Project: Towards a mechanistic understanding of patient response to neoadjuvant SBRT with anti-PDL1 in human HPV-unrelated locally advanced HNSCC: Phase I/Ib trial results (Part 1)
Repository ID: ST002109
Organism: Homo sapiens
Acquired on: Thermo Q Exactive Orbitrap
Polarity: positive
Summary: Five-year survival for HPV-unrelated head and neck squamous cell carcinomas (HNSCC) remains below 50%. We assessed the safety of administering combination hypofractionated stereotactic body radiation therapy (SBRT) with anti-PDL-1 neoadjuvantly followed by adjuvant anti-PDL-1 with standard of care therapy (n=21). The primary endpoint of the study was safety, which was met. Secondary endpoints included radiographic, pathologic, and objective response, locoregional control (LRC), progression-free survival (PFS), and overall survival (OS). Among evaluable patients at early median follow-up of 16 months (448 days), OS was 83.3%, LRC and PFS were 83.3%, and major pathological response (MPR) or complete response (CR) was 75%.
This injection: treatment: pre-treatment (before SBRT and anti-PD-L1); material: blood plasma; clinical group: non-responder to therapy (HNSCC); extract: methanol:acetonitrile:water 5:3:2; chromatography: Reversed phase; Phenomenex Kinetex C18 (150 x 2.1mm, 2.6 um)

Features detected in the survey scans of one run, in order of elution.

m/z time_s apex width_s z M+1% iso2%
189.087 103 1.8e5 7 - - -
132.066 103 1.8e5 11 - - -
301.139 103 1.8e5 2 - - -
117.058 103 1.7e5 1 - - -
69.046 103 1.6e5 7 - - -
132.044 103 1.6e5 1 - - -
195.113 103 1.6e5 2 - - -
508.188 103 1.5e5 34 - - -
90.092 103 1.5e5 68 - - -
129.055 103 1.5e5 13 - - -
256.175 103 1.5e5 1 - - -
178.084 103 1.5e5 11 - - -
203.066 103 1.5e5 7 - - -
312.165 103 1.5e5 1 - - -
125.071 103 1.5e5 68 - - -
253.128 103 1.4e5 1 - - -
480.157 103 1.4e5 58 - - -
95.044 103 1.2e5 5 - - -
94.546 103 1.2e5 6 - - -
186.539 103 1.2e5 4 - - -
656.225 103 1.1e5 3 - - -
702.213 103 1.1e5 58 - - -
112.018 103 1.1e5 9 - - -
331.053 103 1.0e5 4 - - -
191.103 103 1.0e5 3 - - -
72.045 103 9.6e4 14 - - -
281.113 103 9.5e4 1 - - -
150.055 103 9.5e4 2 - - -
156.991 103 8.5e4 6 - - -
89.507 103 7.1e4 4 - - -
123.081 103 6.6e4 5 - - -
109.522 103 6.6e4 4 - - -
175.071 103 6.5e4 7 - - -
236.149 103 6.2e4 57 - - -
373.015 103 6.0e4 7 - - -
145.097 103 5.7e4 8 - - -
99.081 103 5.7e4 5 - - -
155.070 103 5.6e4 9 - - -
224.128 103 5.5e4 4 - - -
75.101 103 5.4e4 6 - - -
287.149 103 5.4e4 7 - - -
145.061 103 5.3e4 6 - - -
299.079 103 5.3e4 64 - - -
131.534 103 5.2e4 5 - - -
83.050 103 5.2e4 5 - - -
305.157 103 5.1e4 2 - - -
83.486 103 4.5e4 4 - - -
161.064 103 3.6e4 4 - - -
150.077 103 3.6e4 3 - - -
283.175 104 2.6e5 2 - - -
178.134 104 1.4e5 2 - - -
143.081 104 6.9e4 11 - - -
104.031 104 3.8e4 7 - - -
314.180 104 1.4e5 2 - - -
393.001 104 5.8e4 8 - - -
295.129 105 3.0e5 2 - - -
330.191 105 2.9e5 2 - - -
372.092 105 2.7e5 2 - - -
344.014 105 2.3e5 11 - - -
337.014 105 2.1e5 8 - - -
158.118 105 1.6e5 2 - - -
327.201 105 1.4e5 1 - - -
175.079 105 1.1e5 1 - - -
394.074 105 1.1e5 2 - - -
264.180 105 8.8e4 5 - - -
125.096 105 7.8e4 5 - - -
143.070 105 7.4e4 3 - - -
127.075 105 7.1e4 7 - - -
143.107 105 6.6e4 4 - - -
169.086 105 6.5e4 12 - - -
158.096 105 5.9e4 1 - - -
269.211 105 4.9e4 24 - - -
125.038 105 3.8e4 3 - - -
200.074 105 2.7e5 2 - - -
123.041 105 2.6e5 6 - - -
329.030 105 2.4e5 7 1 14 -
358.207 105 2.4e5 1 - - -
128.107 105 2.3e5 2 - - -
317.056 105 1.7e5 14 - - -
302.019 105 1.7e5 12 - - -
124.087 105 1.3e5 7 - - -
97.992 105 1.2e5 8 - - -
206.085 105 1.1e5 11 - - -
139.039 105 1.0e5 2 - - -
332.206 105 1.0e5 1 - - -
233.077 105 9.8e4 7 - - -
135.102 105 9.4e4 3 - - -
638.099 105 8.9e4 5 - - -
167.998 105 8.5e4 6 - - -
266.139 105 7.7e4 1 - - -
139.087 105 7.6e4 2 - - -
208.039 105 7.2e4 5 - - -
331.044 105 7.2e4 4 - - -
263.139 105 7.1e4 1 - - -
183.102 105 5.9e4 7 - - -
225.043 105 5.5e4 63 - - -
185.117 105 4.9e4 2 - - -
137.060 105 4.9e4 6 - - -
110.522 105 4.6e4 6 - - -
141.066 105 4.5e4 16 - - -
140.011 105 4.1e4 4 - - -
157.086 105 4.0e4 2 - - -
174.128 105 3.6e4 21 - - -
122.071 105 3.4e4 2 - - -
377.141 105 3.1e5 1 - - -
272.233 105 3.0e5 1 - - -
130.159 105 2.7e5 2 - - -
402.233 105 2.1e5 1 - - -
80.050 105 1.3e5 7 - - -
100.113 105 1.1e5 2 - - -
355.159 105 1.0e5 1 - - -
159.083 105 1.0e5 2 - - -
111.519 105 8.2e4 7 - - -
82.066 105 7.8e4 5 - - -
111.541 105 6.6e4 6 - - -
155.154 105 6.3e4 2 - - -
177.055 105 5.8e4 2 - - -
83.081 105 3.8e4 2 - - -
280.154 106 3.0e5 2 - - -
476.306 106 1.4e5 2 - - -
94.547 106 5.7e4 7 - - -
160.133 106 1.4e5 1 - - -
457.176 106 9.4e4 1 - - -
190.050 106 7.8e4 2 - - -
287.100 106 2.4e5 2 - - -
248.091 106 1.6e5 1 - - -
197.128 106 1.5e5 2 - - -
196.085 106 1.3e5 1 - - -
91.055 106 1.2e5 1 - - -
123.049 106 6.0e4 4 - - -
737.619 107 2.8e5 1 - - -
737.729 107 2.4e5 2 - - -
243.134 107 2.3e5 2 - - -
241.203 107 2.2e5 2 - - -
737.507 107 2.1e5 2 3 75 -
829.571 107 1.5e5 1 - - -
663.857 107 1.3e5 1 - - -
829.945 107 1.2e5 1 - - -
664.058 107 1.0e5 1 - - -
171.076 107 6.9e4 5 - - -
304.212 107 3.1e5 2 - - -
285.005 107 2.0e5 2 - - -
283.007 107 1.9e5 2 - - -
340.259 107 1.6e5 2 - - -
171.138 107 1.3e5 3 - - -
73.066 107 5.5e4 5 - - -
411.171 107 2.2e5 2 - - -
260.185 107 1.6e5 2 - - -
274.092 108 3.0e5 4 - - -
292.102 108 1.9e5 3 - - -
780.935 108 2.3e5 2 - - -
366.139 108 1.9e5 2 - - -
204.087 108 1.1e5 3 - - -
257.149 108 9.3e4 2 - - -
168.065 108 8.8e4 3 - - -
657.234 109 1.0e5 2 - - -
186.076 109 8.3e4 6 - - -
337.061 109 7.3e4 11 - - -
409.178 109 1.4e5 2 - - -
211.144 110 1.7e5 3 - - -
185.165 110 1.6e5 3 - - -
109.102 110 1.3e5 7 - - -
86.061 110 1.3e5 7 - - -
95.044 110 1.1e5 6 - - -
155.106 110 1.1e5 4 - - -
195.993 110 1.1e5 6 - - -
215.128 110 1.0e5 9 - - -
203.066 110 9.9e4 3 - - -
72.045 110 8.2e4 5 - - -
179.091 110 7.9e4 4 - - -
196.060 110 2.7e5 2 - - -
172.133 110 2.2e5 3 - - -
156.991 110 1.0e5 4 - - -
182.985 110 1.0e5 6 - - -
73.533 110 8.8e4 5 - - -
169.086 110 8.7e4 3 - - -
153.091 110 8.4e4 4 - - -
94.546 110 8.1e4 5 - - -
227.154 110 1.7e5 2 - - -
166.086 110 9.0e4 9 - - -
125.986 110 8.8e4 5 - - -
139.050 110 8.6e4 6 - - -
346.066 110 7.6e4 2 - - -
151.075 110 7.6e4 3 - - -
177.102 110 7.4e4 2 - - -
111.056 110 7.2e4 5 - - -
131.053 110 6.8e4 8 - - -
115.075 110 5.7e4 2 - - -
195.138 110 5.0e4 11 - - -
112.076 110 4.7e4 5 - - -
463.130 111 2.3e5 9 - - -
223.988 111 1.8e5 10 - - -
219.122 111 1.7e5 6 - - -
555.176 111 1.7e5 8 - - -
355.069 111 1.6e5 9 - - -
342.014 111 1.3e5 6 - - -
164.067 111 1.3e5 8 - - -
112.018 111 1.2e5 6 - - -
373.097 111 1.2e5 8 - - -
97.992 111 1.2e5 5 - - -
300.217 111 1.0e5 3 - - -
480.156 111 1.0e5 6 - - -
208.039 111 1.0e5 4 - - -
224.062 111 9.6e4 5 - - -
83.486 111 9.5e4 3 - - -
283.263 111 8.9e4 9 - - -
104.071 111 8.6e4 6 - - -
271.165 111 8.4e4 2 - - -
119.090 111 8.3e4 5 - - -
82.066 111 8.0e4 9 - - -
180.044 111 7.7e4 5 - - -
154.086 111 7.6e4 5 - - -
589.301 111 7.5e4 2 - - -
130.159 111 7.4e4 9 - - -
702.212 111 6.9e4 7 - - -
113.035 111 6.9e4 9 - - -
143.081 111 5.6e4 7 - - -
241.179 111 4.2e4 4 - - -
628.194 111 2.9e5 8 - - -
251.185 111 1.9e5 3 - - -
206.081 111 1.7e5 2 - - -
371.326 111 1.3e5 3 - - -
199.180 111 1.1e5 6 - - -
125.071 111 1.0e5 7 - - -
123.081 111 7.7e4 7 - - -
125.082 111 7.3e4 4 - - -
236.149 111 7.2e4 4 - - -
287.148 111 6.1e4 6 - - -
370.024 111 5.6e4 4 - - -
299.061 111 5.4e4 4 - - -
225.138 111 5.1e4 7 - - -
158.081 111 4.8e4 7 - - -
90.092 111 1.0e5 7 - - -
100.040 111 6.5e4 8 - - -
116.107 112 1.3e5 7 - - -
186.221 112 1.1e5 2 - - -
630.192 112 1.1e5 8 1 46 -
81.071 112 1.1e5 4 - - -
144.102 112 9.4e4 9 - - -
83.081 112 9.4e4 5 - - -
135.117 112 7.7e4 8 - - -
116.053 112 7.3e4 8 - - -
89.507 112 7.2e4 6 - - -
95.086 112 7.0e4 4 - - -
174.149 112 6.9e4 8 - - -
114.559 112 6.7e4 8 - - -
509.188 112 6.3e4 3 - - -
198.149 112 6.3e4 3 - - -
560.306 112 5.6e4 2 - - -
362.217 112 5.5e4 2 - - -
214.122 112 5.4e4 6 - - -
115.074 112 5.3e4 5 - - -
241.104 112 5.2e4 4 - - -
213.148 112 4.6e4 9 - - -
593.157 112 4.6e4 7 - - -
98.072 112 4.6e4 6 - - -
114.063 112 4.4e4 7 - - -
130.522 112 4.3e4 3 - - -
205.085 112 4.0e4 3 - - -
111.021 112 2.9e5 7 - - -
406.064 112 2.4e5 2 1 16 -
302.232 112 2.1e5 3 - - -
312.216 112 1.9e5 3 - - -
366.071 112 1.8e5 3 - - -
69.046 112 1.5e5 9 - - -
153.078 112 1.4e5 2 - - -
127.112 112 1.2e5 6 - - -
131.533 112 1.2e5 9 - - -
111.519 112 1.2e5 5 - - -
439.166 112 1.1e5 2 - - -
508.188 112 1.0e5 6 - - -
184.547 112 9.7e4 1 - - -
103.051 112 9.6e4 7 - - -
264.180 112 9.3e4 6 - - -
216.016 112 8.9e4 2 - - -
152.071 112 7.7e4 6 - - -
167.998 112 7.6e4 7 - - -
173.078 112 7.6e4 6 - - -
139.988 112 6.9e4 5 - - -
369.024 112 6.8e4 4 - - -
149.045 112 6.7e4 5 - - -
127.075 112 5.8e4 6 - - -
348.014 112 5.8e4 6 - - -
122.060 112 5.7e4 7 - - -
546.254 112 5.6e4 2 - - -
165.091 112 5.6e4 6 - - -
465.127 112 5.2e4 8 - - -
153.993 112 4.9e4 2 - - -
132.531 112 4.9e4 5 - - -
101.060 112 4.8e4 8 - - -
170.081 112 4.8e4 7 - - -
154.050 112 4.3e4 3 - - -
268.104 112 2.2e5 26 - - -
181.072 112 7.6e4 4 - - -
229.143 112 6.2e4 3 - - -
111.081 112 5.2e4 6 - - -
179.143 112 4.9e4 7 - - -
113.964 112 3.8e4 2 - - -
194.117 112 3.6e4 5 - - -
656.225 113 1.1e5 7 1 62 -
464.130 113 9.6e4 8 - - -
446.120 113 5.5e4 8 - - -
288.160 113 5.3e4 5 - - -
115.076 113 4.9e4 9 - - -
190.071 113 2.1e5 7 - - -
629.194 113 1.5e5 8 - - -
199.169 113 1.2e5 3 - - -
75.056 113 1.0e5 9 - - -
85.068 113 9.3e4 5 - - -
128.107 113 9.1e4 6 - - -
187.134 113 6.4e4 8 - - -
309.227 113 6.2e4 3 - - -
145.122 113 5.4e4 3 - - -
194.081 113 4.6e4 3 - - -
176.070 113 2.0e5 2 - - -
146.060 113 1.4e5 7 - - -
378.041 113 1.4e5 10 - - -
338.232 113 1.1e5 3 - - -
130.065 113 1.1e5 4 - - -
556.173 113 1.0e5 8 - - -
223.169 113 8.5e4 4 - - -
380.255 113 6.7e4 6 - - -
480.016 113 6.3e4 2 - - -
356.069 113 5.3e4 8 - - -
140.070 113 4.1e4 6 - - -
158.118 113 3.2e4 3 - - -
174.128 113 2.9e4 2 - - -
582.206 114 1.7e5 7 1 53 43
82.638 114 1.5e5 3 - - -
416.071 114 1.4e5 2 - - -
83.486 114 1.4e5 3 - - -
510.355 114 1.4e5 7 - - -
358.258 114 9.8e4 3 - - -
725.555 114 9.0e4 2 - - -
585.270 114 9.0e4 3 - - -
185.115 114 8.3e4 3 - - -
537.149 114 7.7e4 6 - - -
269.211 114 7.2e4 8 - - -
790.558 114 6.4e4 9 - - -
212.201 114 6.2e4 4 - - -
123.117 114 5.6e4 10 - - -
274.183 114 5.5e4 1 - - -
73.048 114 5.3e4 5 - - -
169.086 114 4.7e4 5 - - -
391.284 114 4.7e4 6 - - -
194.154 114 4.7e4 2 - - -
209.117 114 4.6e4 6 - - -
87.092 114 4.0e4 2 - - -
158.154 114 3.8e4 2 - - -
219.174 114 3.8e4 2 - - -
120.081 114 3.6e4 5 - - -
107.071 114 1.0e5 4 - - -
240.180 114 8.3e4 8 - - -
142.123 114 6.8e4 6 - - -
146.117 114 6.2e4 7 - - -
207.159 114 6.1e4 3 - - -
550.386 114 5.3e4 5 - - -
88.113 114 5.2e4 8 - - -
122.097 114 4.5e4 7 - - -
179.106 114 4.1e4 4 - - -
87.045 114 3.8e4 6 - - -
228.232 114 3.7e4 2 - - -
124.051 114 3.7e4 4 - - -
137.065 114 3.6e4 3 - - -
206.058 114 3.3e4 4 - - -
95.061 114 8.6e4 11 - - -
230.175 114 5.8e4 2 - - -
110.522 114 4.5e4 3 - - -
89.060 115 7.5e4 7 - - -
841.339 115 7.2e4 3 - - -
212.164 115 6.8e4 4 - - -
454.292 115 6.7e4 6 - - -
478.292 115 6.6e4 13 - - -
267.185 115 5.1e4 3 - - -
299.258 115 3.9e4 9 - - -
239.164 115 3.1e4 2 - - -
102.067 115 2.6e5 14 - - -
811.667 115 1.6e5 8 - - -
482.324 115 1.5e5 8 - - -
140.011 115 1.3e5 5 - - -
508.375 115 9.9e4 8 - - -
271.226 115 7.4e4 10 - - -
255.231 115 7.2e4 12 - - -
211.169 115 6.8e4 5 - - -
149.060 115 6.4e4 3 - - -
297.242 115 5.5e4 9 - - -
430.316 115 5.3e4 2 - - -
180.102 115 4.4e4 3 - - -
747.571 115 3.5e4 7 - - -
205.086 115 3.4e4 6 - - -
363.216 115 3.0e5 2 1 25 -
542.323 115 2.8e5 7 - - -
689.558 115 2.8e5 8 1 39 -
785.649 115 1.8e5 8 1 44 -
155.047 115 1.3e5 2 - - -
736.574 115 1.2e5 9 - - -
468.308 115 1.2e5 6 - - -
360.274 115 1.2e5 2 - - -
98.985 115 1.1e5 7 - - -
480.308 115 9.2e4 8 - - -
